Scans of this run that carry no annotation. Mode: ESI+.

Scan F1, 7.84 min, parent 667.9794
81.0318 242
100.0825 311
117.0909 532
157.1196 338
158.1267 193
175.1346 999
186.1251 719
215.1471 403
216.1494 231
244.1682 902
273.1901 542
325.2021 333
331.2231 322
337.1006 333
357.2542 210
365.1393 580
389.2309 220
389.2585 183
447.2908 360
505.3285 440
563.3665 188
644.3713 199
657.4988 210
659.4651 247
661.5720 188
665.4329 226
666.4773 226
667.9811 505

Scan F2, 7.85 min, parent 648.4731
101.0986 63
108.0846 159
115.0716 81
117.0909 134
137.1058 58
166.1266 62
175.1319 138
189.1808 40
204.1515 75
233.1786 66
291.2184 44
337.1072 999
338.1041 144
365.1494 43
645.4449 58
645.4917 90
646.4996 56

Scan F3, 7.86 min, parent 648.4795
87.0442 151
101.0982 48
108.0873 42
115.0753 47
117.0887 180
137.1056 99
148.9802 47
157.1258 51
158.9604 48
175.1342 113
176.1192 45
204.1589 116
226.9472 62
233.1756 143
262.1850 65
291.2238 48
309.2250 55
320.1749 45
320.2302 44
337.0378 54
337.1071 999
338.1086 174
407.3054 42
424.7162 44
456.8348 50
645.4835 68

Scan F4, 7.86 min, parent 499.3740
158.9653 370
165.0121 65
167.0232 46
175.1038 65
184.8854 80
226.9500 413
228.9528 54
237.2279 57
257.0335 122
271.2455 60
293.1927 46
296.9935 51
297.0981 77
309.1052 63
313.0867 46
362.9282 51
416.2805 74
427.4572 60
439.2932 63
440.3300 57
459.9174 46
467.2684 77
473.2675 51
496.3470 131
496.5644 51
497.2880 176
497.3789 245
499.3772 999

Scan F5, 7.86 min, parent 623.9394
81.0296 516
87.0436 816
89.0611 516
148.9357 633
158.9621 500
182.9820 666
186.9020 466
200.1223 500
216.9204 999
226.9457 483
249.9708 483
261.1090 516
293.0400 483
340.3563 683
420.8794 699
430.9078 683
486.9943 483
510.3230 549
530.1591 500
546.7286 516
573.4053 533
580.6146 500
603.3878 450
620.3843 649
621.2465 483
621.4205 949
622.0148 583
622.3996 533

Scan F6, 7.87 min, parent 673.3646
669.9461 75
670.4569 999
670.9580 831
671.4604 291
673.3714 52

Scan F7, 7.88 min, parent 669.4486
101.0940 33
115.0770 56
157.1226 71
186.1231 45
215.1501 29
243.1575 44
244.1646 60
273.1835 38
302.2074 81
309.2272 40
326.9629 28
331.2272 32
365.1354 76
389.2495 34
443.1751 26
447.2905 62
447.7902 27
505.3664 40
564.3556 28
659.4651 54
659.8692 26
659.9716 34
666.7606 29
667.9304 30
669.4461 999

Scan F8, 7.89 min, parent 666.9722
115.0782 409
135.0064 260
164.9184 268
226.9478 260
244.1613 322
273.1774 291
273.2008 330
302.2129 425
302.7208 338
354.0780 330
360.2538 322
365.1401 456
366.1330 260
390.2660 268
465.2163 275
483.3490 252
505.3329 417
523.3421 244
539.8011 244
541.3989 315
621.4042 268
659.4641 448
662.3629 322
663.4288 440
663.4656 307
663.9389 354
665.4193 999
666.9647 850

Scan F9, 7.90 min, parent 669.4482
87.0453 24
117.0896 25
159.1354 22
175.1321 23
185.1220 20
186.1249 18
214.1344 37
226.9385 27
233.1800 21
273.1870 28
302.2126 37
325.1951 23
326.1967 20
365.1409 29
390.2801 21
437.1791 21
463.2650 20
580.6806 21
619.4302 17
621.4280 19
666.9677 43
667.4072 36
667.4717 60
667.8825 18
669.4509 999

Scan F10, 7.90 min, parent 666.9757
81.0290 542
158.9664 330
206.1377 372
211.2010 308
213.1539 330
214.1324 340
215.1405 330
242.8522 319
273.1946 425
302.2048 574
312.2048 351
313.2326 361
325.2061 446
331.2352 414
337.1006 670
360.2577 446
365.1425 574
445.2828 553
621.4215 468
633.4206 627
660.4730 414
663.3739 383
663.4683 765
663.8960 436
664.3585 372
664.4470 765
665.4430 999
666.9679 489

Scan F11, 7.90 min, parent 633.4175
89.0583 195
101.0614 90
139.0650 70
157.1217 61
158.9622 111
161.0190 61
182.8960 76
192.1434 64
214.1386 102
224.8755 67
226.9516 230
319.1878 119
337.1055 90
338.1017 117
362.9321 210
375.1942 70
432.8327 87
441.2581 73
496.7533 90
499.9037 84
517.7513 76
597.8257 73
619.4346 67
626.4126 93
630.0556 84
630.3733 70
631.4338 143
633.4153 999

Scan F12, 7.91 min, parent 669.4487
75.0438 14
115.0725 13
158.9681 14
185.1109 22
214.1361 31
215.1453 23
226.9455 17
233.1746 38
243.1583 22
244.1610 16
255.1479 13
360.2538 15
365.1518 23
377.4531 13
399.4806 15
562.8063 13
633.8829 15
666.9579 52
667.0811 34
667.4306 41
667.5116 14
667.7576 37
667.8870 14
669.4481 999

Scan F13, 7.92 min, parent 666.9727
115.0723 541
117.0905 392
175.1287 243
186.1204 476
215.1417 430
226.9507 373
261.1667 383
274.1895 271
337.1058 420
357.2568 243
362.9251 345
365.1472 364
375.2939 299
391.9101 261
393.0815 290
445.2785 448
464.8626 252
536.4490 252
567.4734 243
621.4124 252
634.4288 261
647.0417 318
650.3868 280
663.4015 327
663.4516 411
663.9593 570
664.9062 308
665.4341 999

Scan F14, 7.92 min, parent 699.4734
101.0977 73
118.0943 67
171.0966 64
226.9512 229
273.1842 80
299.1365 64
337.1016 315
338.1073 95
349.1832 58
362.9092 71
425.1403 62
430.9141 67
434.8375 64
448.8205 58
498.8941 82
543.4233 73
566.8636 58
635.3979 62
663.4561 98
695.9701 98
696.4370 69
696.5110 62
696.7524 73
697.1010 62
697.4655 64
697.7739 75
697.9573 107
699.4755 999

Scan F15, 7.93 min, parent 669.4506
90.9800 28
117.0894 28
184.8890 13
185.1148 16
186.1223 21
214.1343 32
226.9490 38
243.1574 33
272.1844 21
301.1942 23
311.2941 16
325.1989 33
330.7120 17
337.0995 15
447.3063 17
572.9600 14
626.9544 14
658.9525 14
659.4640 16
662.6666 18
666.4790 13
666.7534 16
666.9635 46
667.1087 17
667.3979 35
667.4706 35
667.9407 18
669.4495 999

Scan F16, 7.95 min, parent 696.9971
89.0621 368
117.0844 237
133.0851 272
158.9661 350
163.1492 245
171.0017 237
174.9617 237
200.8685 394
215.1487 254
226.9530 333
233.1713 526
302.2090 535
302.7208 263
337.0741 245
337.1067 999
338.1069 237
393.9108 333
505.3363 359
514.6661 272
560.3240 315
586.8022 280
601.5097 245
611.0353 245
631.3799 289
635.4138 333
688.9427 280
693.2182 394
697.0010 333

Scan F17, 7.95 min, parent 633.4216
101.0618 116
105.0743 87
117.0962 141
149.0849 80
158.9632 145
163.1074 106
177.0540 71
226.9496 520
248.8833 96
283.9192 80
301.2018 77
331.2191 119
351.2270 77
362.9322 196
365.1342 218
408.1945 77
429.3099 116
430.9177 164
498.8220 74
498.9327 74
598.3622 80
613.4849 154
630.8699 87
630.9142 103
631.3489 167
631.4067 170
631.4765 112
633.4153 999

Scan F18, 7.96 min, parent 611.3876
82.0373 27
87.0431 123
125.0050 23
157.0987 22
158.9556 37
200.9508 78
203.1257 31
226.9506 26
229.1516 23
273.0631 28
287.1857 25
299.1476 44
321.2458 22
336.9158 40
337.1011 32
379.1940 23
425.3391 35
507.2613 23
528.1984 25
547.4789 22
575.3715 24
588.3871 31
588.8869 54
589.4005 24
608.7247 85
609.4175 138
609.5740 29
611.3890 999

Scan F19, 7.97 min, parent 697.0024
81.0318 400
117.0914 433
158.9642 408
163.0790 266
175.1335 999
215.1392 375
226.9529 808
244.1706 474
255.1599 433
271.8173 291
302.2081 441
337.1086 333
338.1071 291
447.2953 350
459.3130 266
509.2909 366
611.3891 283
675.7697 300
677.4321 258
679.4579 300
688.4890 341
693.2112 308
695.4310 366
697.0026 558

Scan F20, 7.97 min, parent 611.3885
87.0440 69
200.9532 14
224.8940 13
226.9522 38
229.1446 22
238.9554 11
241.1008 14
336.9343 15
337.1080 29
367.2587 11
375.2164 14
404.8934 13
461.2730 11
574.3838 16
588.3848 12
588.8893 21
589.2031 11
589.4000 16
605.4000 13
607.5305 11
608.0430 16
608.3809 27
608.7464 14
608.9074 26
609.3383 22
609.4118 63
609.4900 16
611.3885 999

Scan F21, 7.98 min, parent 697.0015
101.0565 219
117.0891 485
118.0957 427
152.1900 214
175.1363 404
193.1101 191
226.9496 335
244.1706 225
273.1837 456
305.1783 237
337.1072 439
389.2668 208
447.2943 260
563.3809 191
600.7275 219
664.0737 191
679.4635 225
688.5113 289
694.5251 312
695.1138 208
696.9949 999

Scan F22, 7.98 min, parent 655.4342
87.0428 34
99.0805 29
101.0930 22
243.1620 25
255.1498 41
337.1043 155
338.1078 171
339.1117 27
340.1082 24
368.2339 29
397.2222 34
436.9669 35
463.2627 31
463.3853 34
482.1924 23
495.2736 30
526.9675 30
585.8260 26
608.0557 26
619.9211 37
632.9307 50
648.1812 27
652.4039 66
652.4510 33
652.9542 56
653.4554 51
653.6171 33
655.4342 999

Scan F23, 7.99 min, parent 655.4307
81.0309 33
87.0412 35
117.0894 20
157.1176 24
214.1380 45
226.9437 26
227.9541 27
229.1423 38
232.9532 20
329.1985 22
337.1066 262
338.1075 231
415.7676 20
421.2449 23
425.3481 23
447.2955 39
563.3846 20
585.4160 36
603.8864 21
608.5219 27
631.9291 22
644.9507 26
647.6615 22
652.0836 47
652.4099 62
652.9254 69
653.4492 36
655.4379 999

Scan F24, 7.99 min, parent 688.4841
81.0314 198
99.0794 160
117.0902 999
158.9646 162
175.1330 376
186.1220 252
202.8571 81
213.1661 83
215.1478 324
226.9500 119
233.1731 133
244.1664 301
273.1615 250
273.1794 203
291.2087 81
302.2108 166
314.9022 79
331.2019 108
353.2249 79
371.2444 164
372.2459 92
505.3338 95
545.3580 83
655.9281 99
679.4590 90
685.4415 164
686.6712 112
688.4924 142

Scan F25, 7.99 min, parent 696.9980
87.0467 444
117.0901 796
175.1310 216
176.1333 234
186.1192 290
215.1412 598
291.2144 228
313.1976 284
331.2183 290
337.0983 635
338.1155 234
353.9029 222
422.8859 222
433.1012 247
447.2915 555
505.3379 265
521.4946 240
663.3862 240
663.8168 265
679.4504 296
685.9772 228
693.9247 358
696.9937 999

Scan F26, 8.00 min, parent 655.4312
81.0312 18
87.0437 60
147.1207 18
157.1206 21
184.1108 21
200.1220 25
209.9583 18
226.9526 30
229.1422 18
258.1567 25
273.1919 23
337.1033 101
338.1101 108
340.1382 17
553.5843 18
585.4153 18
619.4124 21
621.4189 18
632.9464 19
652.0471 19
652.4375 25
652.7480 66
652.9545 115
653.0728 30
653.4236 21
653.4681 29
653.8492 22
655.4334 999

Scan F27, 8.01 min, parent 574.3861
85.1008 38
87.0450 37
90.9724 34
99.0802 61
120.9883 48
184.8885 49
195.0470 41
210.1238 60
229.1048 37
233.0741 35
254.9214 37
261.1082 46
262.1259 37
264.9321 38
294.1882 44
313.2314 35
337.0968 102
365.1362 52
418.9368 34
437.8628 41
458.8701 49
539.4363 38
553.3611 38
563.3702 37
571.3351 44
571.4128 45
571.8324 60
574.3896 999

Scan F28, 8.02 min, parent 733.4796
90.9763 122
226.9442 207
289.7555 92
337.1120 65
338.1173 75
367.7105 82
421.2372 110
430.9133 132
473.3590 70
553.4858 77
594.9298 62
603.4006 62
671.4477 70
694.5005 115
699.4118 105
699.4741 999
699.9886 787
700.4846 301
700.9881 155
701.4688 90
706.2715 117
708.4560 70
730.4818 214
730.9190 105
730.9745 214
731.4412 137
731.4806 187
731.9642 62

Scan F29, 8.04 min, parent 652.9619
87.0432 51
337.1042 999
338.1026 197
339.1046 53

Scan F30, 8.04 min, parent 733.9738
81.0229 94
99.0805 78
117.0895 64
157.1089 89
173.1257 91
226.9485 91
320.8675 86
337.1029 126
346.8833 70
366.9947 70
424.3463 67
452.7157 83
463.8125 121
487.3753 78
661.4395 75
699.3778 78
699.4764 999
699.9783 344
700.4495 124
700.4849 193
700.9830 150
718.6169 67
730.4348 99
730.8632 83
730.9855 314
731.1040 86
731.4457 263
731.5175 121

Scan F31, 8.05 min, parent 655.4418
145.1212 25
158.9614 32
185.1216 33
226.9523 39
267.1691 25
273.1837 29
337.0693 65
337.1065 228
338.0583 25
338.1056 268
339.1103 80
447.8095 25
463.7686 29
518.9879 26
608.0171 29
619.4352 46
620.8984 27
632.4417 29
651.8714 26
652.0848 77
652.4084 56
652.7575 30
652.8030 27
652.9605 69
653.0792 84
653.4617 119
653.9182 36
655.4337 999

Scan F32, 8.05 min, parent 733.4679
108.0897 105
158.9621 92
183.2115 86
184.8894 129
186.1205 89
200.9527 139
204.9723 86
238.8953 102
269.8471 86
421.2299 105
423.3138 115
443.3418 99
461.0217 115
618.7830 112
688.7603 89
690.9594 96
699.4767 999
699.9749 373
700.4603 99
700.4918 92
700.7942 96
703.4640 132
730.4833 139
730.5215 109
730.9651 109
731.3982 109
731.4363 162
731.4904 297

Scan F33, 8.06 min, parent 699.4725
99.0806 8
117.0890 16
157.0995 7
175.1328 6
186.1214 20
215.1466 15
233.1711 10
244.1692 8
273.1811 14
302.2099 9
331.2262 13
337.1006 8
360.2503 8
389.2521 8
430.9123 12
476.8302 7
498.9049 6
621.4153 8
679.4592 6
686.3267 6
688.4930 6
696.0128 10
696.4945 8
696.9314 7
696.9978 33
697.5093 44
697.8285 8
699.4769 999

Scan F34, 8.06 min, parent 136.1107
120.0798 21
121.0866 208
136.1127 999

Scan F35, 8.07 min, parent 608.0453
87.0436 535
128.9524 619
131.1048 338
133.0632 352
133.0855 394
158.1024 380
158.9659 352
175.0355 352
193.1240 394
200.9467 746
217.0551 408
226.9427 929
296.2675 450
297.1949 352
337.1003 563
456.8435 380
463.2714 394
516.6255 366
528.9748 493
564.0187 450
564.9533 493
575.8858 450
588.8775 479
589.6982 605
604.9218 465
605.4121 858
606.4373 619
608.0471 999

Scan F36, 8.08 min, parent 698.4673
81.0313 20
115.0754 35
117.0900 59
157.1245 23
158.9541 18
159.1413 19
175.1338 38
186.1258 33
214.1353 25
215.1427 25
226.9513 20
243.1534 18
244.1646 35
271.1889 20
302.1774 21
306.2782 24
311.2038 19
331.2220 27
420.8896 18
505.3392 23
563.3656 21
619.4323 22
679.4699 38
688.4703 24
688.9865 28
695.9928 72
696.4713 37
698.4685 999

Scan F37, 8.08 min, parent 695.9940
81.0306 604
115.0768 834
144.1110 417
214.1361 406
226.9505 790
234.1741 549
264.1857 527
271.2035 439
273.1832 472
283.8752 527
284.8648 439
331.2103 648
337.1020 692
360.2529 450
418.3174 450
441.3205 549
447.2990 516
448.2897 527
545.3564 461
563.3773 417
679.4615 483
680.9796 406
688.5078 450
688.9940 483
692.4850 670
692.9224 428
692.9646 505
693.4764 999

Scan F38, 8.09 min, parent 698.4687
81.0282 18
87.0416 16
117.0893 18
158.9641 18
175.1336 19
186.1288 16
214.1319 16
215.1453 17
226.9451 20
235.1587 13
244.1626 30
302.2050 18
313.1979 16
337.1129 22
430.9139 25
498.9017 12
503.3172 16
601.6437 13
679.4516 16
688.4941 14
689.5052 14
695.4779 14
695.9896 50
696.4122 13
696.4717 21
696.5287 23
698.4721 999

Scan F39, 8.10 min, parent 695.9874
90.9795 318
101.0926 395
115.0713 558
117.0870 410
185.1122 341
215.1467 395
226.9494 403
252.1710 318
272.0108 349
273.1855 325
387.2403 318
389.2648 271
429.2808 294
447.2903 325
503.3148 271
563.3664 279
638.3671 271
653.0118 310
661.4451 302
662.4075 256
664.4446 589
664.9686 325
692.4583 279
692.6249 279
693.4634 999
693.9629 294
694.4773 356
695.9908 666

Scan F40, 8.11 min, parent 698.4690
99.0811 18
156.0984 27
157.1234 31
175.1326 54
221.1165 16
226.9480 26
233.1755 24
337.0966 20
365.1503 17
447.8004 21
465.2170 20
637.3710 24
660.9702 16
662.9666 22
664.4449 23
665.4350 18
677.4422 20
679.4911 18
687.4683 22
691.5665 16
692.6772 16
695.5795 21
695.9080 19
695.9682 23
696.0051 25
696.4975 67
696.9457 22
698.4694 999

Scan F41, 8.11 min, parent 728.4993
89.0557 46
117.0896 50
175.1302 49
187.1255 35
233.1811 45
252.8743 50
302.2018 46
320.8659 46
325.0425 43
345.2295 44
365.1548 44
388.2430 39
411.1978 38
506.3252 34
558.3997 44
590.3865 40
679.4575 52
692.9443 41
698.4641 68
698.9687 52
699.4807 37
724.9694 85
725.4858 83
725.9011 44
725.9735 50
726.1202 44
726.5149 113
728.4958 999

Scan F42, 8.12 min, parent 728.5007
81.0306 37
117.0964 27
135.0812 23
175.1350 39
216.9218 25
232.1347 30
245.1716 26
337.0898 29
366.1601 30
378.2841 24
433.8890 33
520.3255 23
592.3849 24
698.4966 24
699.4784 25
705.8292 27
724.4250 24
724.6004 64
724.9683 65
725.4837 64
725.6149 49
725.8348 40
725.8719 27
726.0195 150
726.1423 24
726.5115 55
726.6099 69
728.5002 999

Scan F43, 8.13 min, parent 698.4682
115.0784 25
117.0915 27
122.0972 27
175.1375 24
186.1259 24
226.9563 28
243.1637 44
273.1895 27
375.2063 29
382.8904 24
384.3210 44
385.3206 25
385.3405 34
401.3581 31
401.4064 24
430.7686 35
445.2798 35
631.4368 34
643.4248 23
665.5859 33
666.5870 32
683.6504 26
685.4053 24
694.4229 38
695.9840 84
696.4887 111
696.6251 25
698.4669 999

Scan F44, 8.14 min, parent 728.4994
89.0589 8
102.0669 7
117.0904 16
175.1307 20
184.8905 16
215.1407 13
233.1742 24
244.1606 17
256.0774 8
273.1930 19
320.8601 9
346.7875 7
580.3654 8
685.4252 8
710.5020 8
718.0026 8
724.4518 9
724.6006 29
724.9712 44
725.4939 16
725.5997 18
725.8001 11
725.8365 10
725.9637 18
726.0265 58
726.5198 50
726.6241 8
728.4985 999

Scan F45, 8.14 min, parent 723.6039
117.0891 129
157.1013 79
176.1370 84
186.1209 103
197.1136 89
215.1493 168
287.1980 86
302.2115 127
337.1071 91
377.2127 69
389.2541 103
422.9891 91
437.3567 72
530.7863 89
546.3704 74
563.3679 86
567.9423 77
593.3652 69
621.3159 72
622.3525 84
699.0969 69
699.4445 77
717.5179 91
720.4633 376
720.9648 158
721.4370 180
721.9769 103
723.6050 999

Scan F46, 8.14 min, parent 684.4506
87.0432 124
115.0744 36
125.1297 36
173.1136 39
214.1367 43
216.9220 107
222.1381 43
272.1651 40
273.1858 46
302.7094 51
316.2089 60
337.1098 47
366.1420 52
366.8332 46
367.1261 87
447.2872 54
487.5277 39
543.3574 47
573.3240 36
591.2100 59
621.4232 36
632.4263 42
661.9671 54
680.9540 58
681.4070 52
681.9695 86
682.4667 149
684.4530 999

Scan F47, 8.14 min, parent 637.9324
87.0447 999
145.0868 168
175.0355 141
197.0689 133
200.1173 217
203.1313 212
210.1199 141
226.8751 225
226.9504 601
258.1647 190
264.2394 133
294.9389 172
301.1673 177
325.1585 243
325.1976 539
337.1041 769
361.2521 141
429.2777 199
430.9195 376
558.7976 133
604.4153 243
605.8535 141
617.3992 279
617.9216 150
635.4459 336
636.4126 137
637.9376 915

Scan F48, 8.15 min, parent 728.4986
117.0908 19
118.0936 7
175.1264 8
176.1328 9
184.8914 7
186.1277 11
215.1423 19
233.1734 15
252.8767 9
273.1845 14
302.1990 11
331.2170 15
338.1074 8
360.2471 14
389.2569 8
679.4750 10
686.4422 8
717.5028 12
724.4623 11
724.5901 8
724.9819 33
725.4701 25
725.5893 16
725.6314 11
726.0209 46
726.1642 8
726.5253 50
728.4988 999

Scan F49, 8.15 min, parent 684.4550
81.0291 24
87.0447 57
115.0755 47
117.0888 65
133.0864 22
139.0731 39
166.0927 32
175.1319 51
218.9192 30
226.9521 30
291.1909 33
314.1998 22
316.2155 25
387.2357 32
447.3046 42
452.9019 22
462.8497 23
504.2874 23
563.3848 23
661.4537 40
664.0615 24
679.4555 31
680.9343 52
681.4484 35
681.4901 26
681.9838 75
682.4760 57
684.4592 999

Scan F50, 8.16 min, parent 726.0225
87.0432 310
117.0899 204
175.1310 241
186.1273 310
244.1618 159
273.1873 241
313.1925 151
331.2092 249
371.2448 188
430.9304 167
505.3370 163
563.3833 151
621.3288 208
621.4176 241
651.6375 155
679.4609 302
717.5003 249
718.5071 159
722.5029 253
723.3729 151
723.4009 224
723.5008 224
723.5966 575
723.8679 200
724.3898 192
724.4634 999
726.0195 726

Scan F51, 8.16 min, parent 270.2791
98.1000 109
124.0892 78
210.0599 81
224.9835 50
231.1236 75
251.1574 98
252.2657 84
270.2808 999

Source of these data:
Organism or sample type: Homo sapiens
Mass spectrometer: maXis
Material: feces
Study: Danone fermentation study
Keywords: fecal, fermentation, fermented foods
